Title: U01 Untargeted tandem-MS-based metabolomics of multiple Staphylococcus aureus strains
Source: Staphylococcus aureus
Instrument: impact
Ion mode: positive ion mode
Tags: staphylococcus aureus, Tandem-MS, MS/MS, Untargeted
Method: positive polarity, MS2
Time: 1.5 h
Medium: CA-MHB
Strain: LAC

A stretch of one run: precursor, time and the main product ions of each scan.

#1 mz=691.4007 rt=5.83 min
data <- data.frame(moz = c(638.359, 620.344, 584.333, 583.330, 555.325, 472.293, 456.251, 455.261, 427.277, 409.240, 358.204, 345.201, 344.183, 342.184, 246.127, 245.131, 245.104, 227.103, 217.133, 211.134, 199.147, 199.105, 197.127, 195.111, 183.150, 169.130, 126.053, 120.080),
  y = c(30, 20, 32, 100, 32, 50, 26, 46, 28, 25, 22, 20, 96, 68, 22, 45, 31, 65, 30, 25, 19, 46, 17, 22, 26, 24, 22, 35))

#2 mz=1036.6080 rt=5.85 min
data <- data.frame(moz = c(927.510, 926.496, 926.282, 751.434, 584.330, 583.324, 472.293, 472.239, 455.266, 454.227, 345.185, 344.256, 344.182, 344.062, 342.179, 247.128, 229.119, 227.104, 199.107),
  y = c(9, 14, 5, 5, 9, 24, 4, 6, 11, 7, 16, 10, 100, 8, 9, 8, 11, 27, 11))

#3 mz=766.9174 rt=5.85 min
data <- data.frame(moz = c(607.339, 584.328, 583.329, 509.285, 508.275, 508.226, 480.287, 472.290, 456.274, 455.264, 410.216, 409.209, 382.222, 381.216, 345.188, 344.182, 342.185, 310.144, 296.199, 263.146, 245.114, 229.153, 229.124, 228.136, 227.105, 211.111, 199.109, 169.135),
  y = c(12, 33, 100, 19, 64, 14, 16, 15, 19, 20, 25, 93, 11, 49, 22, 97, 19, 25, 21, 13, 19, 15, 23, 11, 54, 13, 17, 21))

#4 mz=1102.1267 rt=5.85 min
data <- data.frame(moz = c(990.783, 990.678, 990.583, 927.686, 926.862, 926.814, 926.692, 926.492, 926.138, 584.338, 583.323, 455.265, 345.180, 344.316, 344.277, 344.184, 344.138, 344.085, 344.034, 342.183, 326.176, 308.199, 245.111, 228.134, 228.110, 227.101, 200.141, 199.108),
  y = c(8, 9, 9, 7, 10, 9, 7, 11, 10, 11, 23, 12, 15, 18, 11, 100, 18, 12, 15, 9, 8, 8, 13, 7, 8, 31, 10, 11))

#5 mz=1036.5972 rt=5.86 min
data <- data.frame(moz = c(928.513, 927.509, 926.498, 751.435, 638.352, 584.323, 583.321, 472.283, 472.240, 455.270, 454.230, 345.184, 344.180, 342.180, 326.173, 247.129, 229.115, 227.102, 199.106),
  y = c(4, 15, 27, 7, 5, 11, 24, 5, 8, 8, 5, 19, 100, 10, 4, 5, 7, 23, 11))

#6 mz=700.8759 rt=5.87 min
data <- data.frame(moz = c(627.343, 611.355, 583.321, 484.289, 474.749, 399.196, 384.233, 383.225, 310.218, 308.199, 302.149, 286.176, 284.132, 274.163, 245.123, 230.151, 230.115, 229.152, 229.115, 217.129, 212.151, 211.144, 199.101, 197.131, 183.151, 155.082, 136.075, 127.084),
  y = c(9, 14, 15, 9, 11, 20, 16, 65, 16, 11, 9, 28, 14, 9, 30, 16, 10, 100, 12, 23, 10, 47, 12, 12, 49, 38, 11, 16))

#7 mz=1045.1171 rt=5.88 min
data <- data.frame(moz = c(927.518, 926.525, 926.431, 751.440, 751.390, 638.376, 638.325, 584.316, 583.350, 583.316, 472.280, 472.236, 455.262, 383.236, 360.192, 345.175, 344.177, 326.202, 308.190, 247.122, 245.121, 244.131, 230.116, 229.119, 227.098, 227.070, 211.142, 199.109),
  y = c(19, 27, 18, 9, 7, 8, 6, 14, 24, 26, 8, 8, 13, 6, 11, 19, 100, 7, 8, 7, 13, 11, 8, 10, 32, 8, 8, 10))

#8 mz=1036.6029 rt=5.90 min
data <- data.frame(moz = c(1032.672, 1032.594, 933.542, 927.512, 926.513, 926.408, 829.442, 827.441, 751.440, 638.349, 585.311, 584.326, 583.323, 583.205, 472.293, 472.265, 472.221, 455.272, 455.233, 360.188, 345.184, 345.154, 344.183, 342.176, 245.117, 229.156, 229.123, 227.104),
  y = c(8, 9, 8, 17, 30, 8, 8, 9, 14, 10, 8, 12, 45, 8, 10, 8, 11, 11, 7, 8, 32, 15, 100, 13, 41, 10, 16, 35))

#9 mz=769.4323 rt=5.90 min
data <- data.frame(moz = c(710.418, 682.387, 611.370, 584.314, 583.308, 555.312, 455.265, 440.250, 409.216, 408.203, 344.177, 342.173, 326.196, 310.132, 296.190, 246.111, 245.171, 245.116, 230.113, 229.157, 228.141, 227.102, 217.124, 211.142, 200.132, 199.106, 195.112, 183.146),
  y = c(19, 20, 20, 39, 47, 18, 33, 14, 34, 15, 67, 31, 18, 14, 17, 23, 15, 100, 17, 35, 19, 27, 22, 30, 22, 25, 16, 15))

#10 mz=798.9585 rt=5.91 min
data <- data.frame(moz = c(584.347, 584.317, 583.319, 410.281, 409.258, 360.182, 345.183, 344.187, 342.187, 342.154, 310.221, 296.205, 263.142, 245.096, 230.163, 230.117, 229.155, 229.115, 227.114, 199.100, 197.137, 183.155, 183.115, 169.142, 167.118, 155.088, 136.079, 116.073),
  y = c(18, 17, 43, 18, 23, 100, 21, 66, 25, 17, 24, 17, 36, 30, 18, 27, 43, 27, 51, 20, 18, 38, 28, 18, 18, 19, 17, 20))

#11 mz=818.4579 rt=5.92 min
data <- data.frame(moz = c(711.464, 711.423, 710.470, 710.425, 682.418, 584.316, 583.328, 472.296, 455.264, 399.208, 360.193, 345.182, 344.180, 342.175, 310.217, 247.126, 245.115, 229.151, 229.115, 227.104, 217.131, 211.147, 209.100, 199.108, 183.149, 183.114, 155.082, 120.083),
  y = c(10, 8, 10, 17, 7, 12, 29, 7, 17, 8, 7, 12, 100, 12, 15, 8, 12, 21, 14, 25, 10, 13, 7, 30, 11, 6, 7, 6))

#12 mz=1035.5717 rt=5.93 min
data <- data.frame(moz = c(1033.663, 1033.592, 1032.636, 1032.535, 933.546, 927.515, 926.508, 848.455, 828.458, 828.389, 827.431, 639.362, 638.359, 584.325, 583.341, 555.308, 537.307, 519.314, 472.270, 455.267, 409.239, 344.182, 342.181, 308.186, 246.118, 245.117, 229.156, 227.111),
  y = c(12, 17, 20, 11, 12, 9, 15, 10, 22, 13, 35, 8, 22, 19, 43, 9, 13, 9, 10, 16, 14, 23, 13, 9, 17, 100, 12, 8))

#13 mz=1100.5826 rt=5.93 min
data <- data.frame(moz = c(1085.574, 1084.566, 1083.562, 927.525, 926.501, 719.349, 609.420, 609.346, 583.337, 365.221, 345.183, 344.232, 344.185, 337.227, 229.160),
  y = c(21, 56, 100, 4, 9, 4, 5, 8, 9, 4, 5, 6, 22, 4, 7))

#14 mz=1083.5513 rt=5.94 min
data <- data.frame(moz = c(1083.559, 1055.557, 1033.613, 1032.621, 927.500, 926.502, 849.460, 848.456, 839.435, 719.343, 676.375, 639.355, 638.354, 609.343, 584.326, 583.326, 577.293, 537.303, 472.242, 455.266, 409.245, 365.217, 345.183, 344.183, 342.180, 308.199, 245.116, 227.103),
  y = c(89, 8, 15, 21, 20, 38, 6, 12, 6, 6, 7, 9, 26, 12, 10, 39, 9, 12, 9, 9, 6, 10, 13, 100, 10, 7, 7, 21))

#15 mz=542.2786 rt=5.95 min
data <- data.frame(moz = c(475.222, 469.204, 447.223, 399.202, 367.163, 365.214, 337.217, 321.159, 313.154, 312.155, 284.161, 252.134, 245.128, 233.131, 229.154, 227.119, 218.138, 217.134, 214.090, 213.086, 211.145, 187.105, 185.090, 183.146, 155.080, 136.074, 126.058, 120.081),
  y = c(32, 15, 18, 19, 20, 21, 45, 15, 26, 100, 17, 15, 44, 16, 18, 22, 17, 30, 26, 100, 22, 16, 17, 48, 50, 57, 20, 15))

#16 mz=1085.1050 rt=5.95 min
data <- data.frame(moz = c(1083.550, 1056.566, 1055.560, 1033.610, 1032.609, 933.537, 928.506, 927.500, 926.498, 848.450, 839.431, 719.335, 638.354, 610.341, 609.341, 584.324, 583.322, 577.299, 537.299, 475.216, 472.237, 409.245, 365.221, 345.185, 344.181, 337.225, 229.120, 227.105),
  y = c(100, 5, 9, 8, 12, 5, 6, 13, 25, 7, 12, 6, 15, 6, 15, 11, 27, 9, 7, 6, 8, 6, 17, 11, 69, 13, 5, 6))

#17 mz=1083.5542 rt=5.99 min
data <- data.frame(moz = c(1083.551, 1057.555, 1056.559, 1055.557, 1033.594, 984.485, 926.499, 839.446, 719.344, 638.350, 610.355, 609.345, 584.331, 583.320, 577.301, 486.264, 427.272, 409.240, 366.219, 365.215, 344.179, 342.183, 337.225, 312.153, 263.152, 245.126, 230.113, 227.101),
  y = c(100, 7, 9, 11, 8, 7, 21, 10, 14, 8, 11, 13, 15, 10, 9, 7, 6, 10, 8, 20, 57, 8, 15, 8, 6, 12, 7, 8))

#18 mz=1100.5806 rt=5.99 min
data <- data.frame(moz = c(1100.597, 1098.547, 1085.548, 1084.552, 1083.549, 993.397, 926.511, 839.461, 748.416, 720.339, 719.343, 711.435, 609.338, 594.352, 577.300, 472.247, 409.217, 365.219, 360.191, 345.179, 344.179, 342.180, 338.229, 256.129, 244.134, 229.156, 227.100, 215.137),
  y = c(9, 7, 18, 44, 100, 9, 8, 8, 6, 6, 15, 6, 7, 7, 9, 8, 6, 16, 7, 8, 16, 7, 10, 6, 6, 14, 6, 10))

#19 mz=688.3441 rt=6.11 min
data <- data.frame(moz = c(460.199, 364.147, 363.144, 336.154, 335.150, 326.209, 269.076, 268.072, 250.062, 229.155, 212.148, 211.144, 184.151, 183.148, 116.069),
  y = c(16, 16, 60, 18, 100, 16, 8, 19, 18, 7, 10, 57, 4, 67, 13))

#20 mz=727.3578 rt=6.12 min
data <- data.frame(moz = c(500.216, 499.211, 438.196, 437.193, 403.158, 402.155, 375.165, 374.162, 327.211, 326.208, 312.131, 307.078, 289.067, 229.150, 212.147, 211.144, 184.153, 183.150),
  y = c(5, 10, 7, 15, 12, 52, 33, 100, 6, 34, 5, 9, 6, 6, 4, 52, 10, 42))

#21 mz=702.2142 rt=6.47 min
data <- data.frame(moz = c(446.116, 431.077, 430.096, 429.087, 372.096, 371.098, 361.020, 360.028, 359.029, 357.066, 356.071, 355.069, 342.015, 341.017, 300.063, 299.062, 298.086, 297.081, 286.009, 285.008, 282.053, 281.053, 266.997, 225.045, 224.063, 223.063, 167.052, 149.041),
  y = c(6, 6, 13, 29, 6, 22, 6, 9, 22, 14, 26, 100, 6, 19, 14, 27, 6, 10, 8, 22, 6, 18, 17, 10, 11, 30, 5, 5))

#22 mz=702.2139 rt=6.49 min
data <- data.frame(moz = c(445.118, 430.093, 429.087, 372.100, 371.099, 360.030, 359.029, 358.068, 357.067, 356.070, 355.070, 342.019, 341.019, 301.060, 300.061, 299.062, 297.083, 286.010, 285.010, 282.054, 281.048, 266.997, 225.043, 224.062, 223.063, 207.032, 167.053, 149.045),
  y = c(8, 12, 21, 8, 27, 8, 37, 4, 19, 36, 100, 6, 22, 8, 15, 44, 9, 7, 31, 6, 22, 11, 19, 12, 44, 5, 10, 7))

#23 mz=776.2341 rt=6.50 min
data <- data.frame(moz = c(445.121, 431.089, 430.084, 429.088, 373.092, 372.104, 371.102, 361.022, 359.024, 357.067, 356.071, 355.069, 343.012, 342.020, 341.019, 301.057, 300.063, 299.061, 297.083, 285.008, 282.051, 281.050, 267.000, 225.042, 224.064, 223.063, 167.054, 149.042),
  y = c(14, 9, 6, 26, 6, 10, 34, 7, 36, 15, 41, 100, 7, 7, 14, 7, 12, 36, 11, 15, 6, 17, 10, 8, 6, 31, 11, 6))

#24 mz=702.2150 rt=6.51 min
data <- data.frame(moz = c(445.121, 430.088, 429.091, 373.086, 372.101, 371.100, 360.029, 359.030, 357.069, 356.071, 355.070, 343.012, 342.023, 341.017, 300.061, 299.062, 297.081, 286.012, 285.010, 282.052, 281.051, 268.004, 267.000, 225.043, 224.064, 223.062, 167.055, 149.043),
  y = c(7, 7, 25, 6, 8, 28, 15, 31, 20, 35, 100, 6, 8, 31, 10, 48, 7, 8, 35, 6, 19, 7, 18, 18, 11, 42, 9, 5))

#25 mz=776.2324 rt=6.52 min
data <- data.frame(moz = c(503.107, 445.117, 430.092, 429.087, 373.096, 372.096, 371.099, 361.027, 360.032, 359.030, 358.071, 357.067, 356.072, 355.069, 342.016, 341.017, 300.059, 299.062, 297.083, 286.004, 285.009, 281.050, 267.000, 225.043, 224.066, 223.062, 167.055, 149.044),
  y = c(6, 7, 7, 27, 5, 10, 33, 5, 9, 26, 5, 12, 27, 100, 7, 14, 6, 37, 13, 5, 19, 21, 6, 12, 6, 25, 7, 5))

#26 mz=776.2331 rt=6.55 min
data <- data.frame(moz = c(447.116, 445.120, 431.087, 430.090, 429.091, 415.037, 373.095, 372.107, 371.101, 361.029, 360.024, 359.029, 357.067, 356.067, 355.070, 342.019, 341.018, 301.054, 299.062, 297.080, 285.009, 282.050, 281.053, 225.047, 224.064, 223.063, 207.030, 149.044),
  y = c(5, 8, 6, 7, 14, 6, 10, 9, 24, 6, 7, 28, 21, 23, 100, 8, 20, 6, 44, 10, 31, 6, 24, 5, 11, 35, 5, 7))

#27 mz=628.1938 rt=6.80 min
data <- data.frame(moz = c(429.089, 373.084, 372.099, 371.101, 361.026, 360.027, 359.027, 357.067, 356.070, 355.069, 341.019, 301.058, 300.064, 299.061, 297.083, 287.007, 286.010, 285.008, 282.052, 281.050, 268.000, 266.998, 225.044, 224.062, 223.063, 207.032, 167.055, 149.044),
  y = c(9, 5, 6, 22, 5, 5, 17, 17, 31, 100, 11, 5, 10, 41, 5, 5, 10, 30, 6, 19, 6, 18, 21, 9, 54, 9, 5, 5))

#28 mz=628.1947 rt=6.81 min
data <- data.frame(moz = c(429.085, 373.086, 372.103, 371.099, 360.028, 359.028, 358.069, 357.069, 356.070, 355.070, 341.017, 301.060, 300.060, 299.061, 287.008, 286.010, 285.010, 282.052, 281.051, 266.999, 225.043, 224.065, 223.063, 207.031, 167.058, 149.043),
  y = c(7, 4, 6, 16, 8, 21, 4, 15, 29, 100, 14, 7, 11, 40, 5, 8, 35, 7, 23, 23, 26, 9, 47, 9, 4, 6))

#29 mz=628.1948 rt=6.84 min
data <- data.frame(moz = c(430.091, 429.088, 374.082, 373.087, 371.099, 359.028, 358.076, 357.066, 356.070, 355.071, 341.017, 303.014, 300.060, 299.063, 287.015, 286.009, 285.008, 282.052, 281.052, 267.997, 266.998, 227.126, 225.043, 224.065, 223.063, 207.033, 167.056, 149.047),
  y = c(8, 12, 5, 14, 23, 26, 6, 21, 30, 100, 15, 5, 20, 65, 9, 15, 56, 19, 34, 11, 28, 5, 38, 17, 66, 11, 8, 13))

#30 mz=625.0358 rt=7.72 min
data <- data.frame(moz = c(623.033, 622.030, 558.018, 540.005, 477.989),
  y = c(30, 100, 4, 12, 5))

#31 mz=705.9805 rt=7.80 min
data <- data.frame(moz = c(705.976, 685.962, 645.021, 644.010, 623.022, 622.023, 602.031, 478.786, 477.987, 462.965, 442.007, 358.143, 320.988, 286.086, 84.911),
  y = c(6, 7, 20, 100, 7, 17, 6, 6, 5, 5, 6, 7, 6, 6, 6))

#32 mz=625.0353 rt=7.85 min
data <- data.frame(moz = c(623.033, 622.029, 540.006, 477.991),
  y = c(31, 100, 12, 5))

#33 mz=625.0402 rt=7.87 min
data <- data.frame(moz = c(623.031, 622.030, 558.016, 540.007, 477.990),
  y = c(31, 100, 4, 13, 4))

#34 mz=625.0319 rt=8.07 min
data <- data.frame(moz = c(623.030, 622.027, 558.014, 540.004, 477.989),
  y = c(31, 100, 4, 13, 5))

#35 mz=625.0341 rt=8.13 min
data <- data.frame(moz = c(623.032, 622.029, 540.007, 477.992),
  y = c(32, 100, 12, 5))

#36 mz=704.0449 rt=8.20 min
data <- data.frame(moz = c(688.878, 646.012, 645.009, 644.009, 603.037, 602.109, 602.019, 593.652, 548.825, 540.756, 445.796, 388.891, 289.945, 233.124),
  y = c(4, 4, 29, 100, 4, 4, 7, 5, 5, 6, 4, 5, 4, 4))

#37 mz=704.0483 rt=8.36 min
data <- data.frame(moz = c(685.972, 645.021, 644.103, 644.009, 622.022, 602.025, 587.098, 439.983, 397.138, 380.809, 353.017, 84.961),
  y = c(5, 28, 5, 100, 5, 11, 5, 5, 4, 4, 5, 6))

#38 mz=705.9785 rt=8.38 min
data <- data.frame(moz = c(705.982, 645.014, 644.009, 637.986, 622.016, 602.023, 552.015, 540.221, 448.830, 272.912, 176.068, 141.100, 84.079),
  y = c(32, 37, 100, 6, 12, 33, 6, 7, 8, 6, 6, 8, 8))

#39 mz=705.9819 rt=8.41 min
data <- data.frame(moz = c(705.987, 685.993, 645.011, 644.011, 623.869, 622.014, 602.025, 582.027, 540.980, 447.267, 437.001, 176.074),
  y = c(22, 4, 13, 100, 5, 7, 16, 5, 5, 5, 5, 5))

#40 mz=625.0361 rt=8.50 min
data <- data.frame(moz = c(623.033, 622.030, 540.005, 477.991),
  y = c(31, 100, 12, 5))

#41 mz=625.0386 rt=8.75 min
data <- data.frame(moz = c(623.033, 622.029, 558.017, 540.007, 477.989),
  y = c(31, 100, 4, 12, 6))

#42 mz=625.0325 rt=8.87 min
data <- data.frame(moz = c(623.032, 622.028, 540.006, 477.988),
  y = c(30, 100, 12, 5))

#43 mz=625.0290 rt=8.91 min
data <- data.frame(moz = c(623.031, 622.028, 558.016, 540.006, 477.991),
  y = c(28, 100, 4, 13, 5))

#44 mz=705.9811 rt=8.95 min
data <- data.frame(moz = c(705.974, 645.004, 644.010, 622.037, 602.022, 269.029, 164.912),
  y = c(16, 15, 100, 11, 6, 4, 5))

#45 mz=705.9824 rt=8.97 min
data <- data.frame(moz = c(705.984, 679.986, 645.037, 645.007, 644.013, 643.956, 622.021, 603.020, 602.012, 518.065, 368.974, 275.027, 236.953, 84.080, 84.065),
  y = c(30, 4, 11, 9, 100, 6, 6, 6, 12, 5, 4, 5, 6, 4, 6))

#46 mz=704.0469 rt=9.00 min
data <- data.frame(moz = c(645.019, 644.007, 627.063, 602.305, 602.029, 539.874, 323.063, 316.936),
  y = c(11, 100, 4, 5, 21, 4, 4, 4))

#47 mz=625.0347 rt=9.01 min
data <- data.frame(moz = c(623.032, 622.029, 558.019, 540.006, 477.990),
  y = c(30, 100, 4, 13, 5))
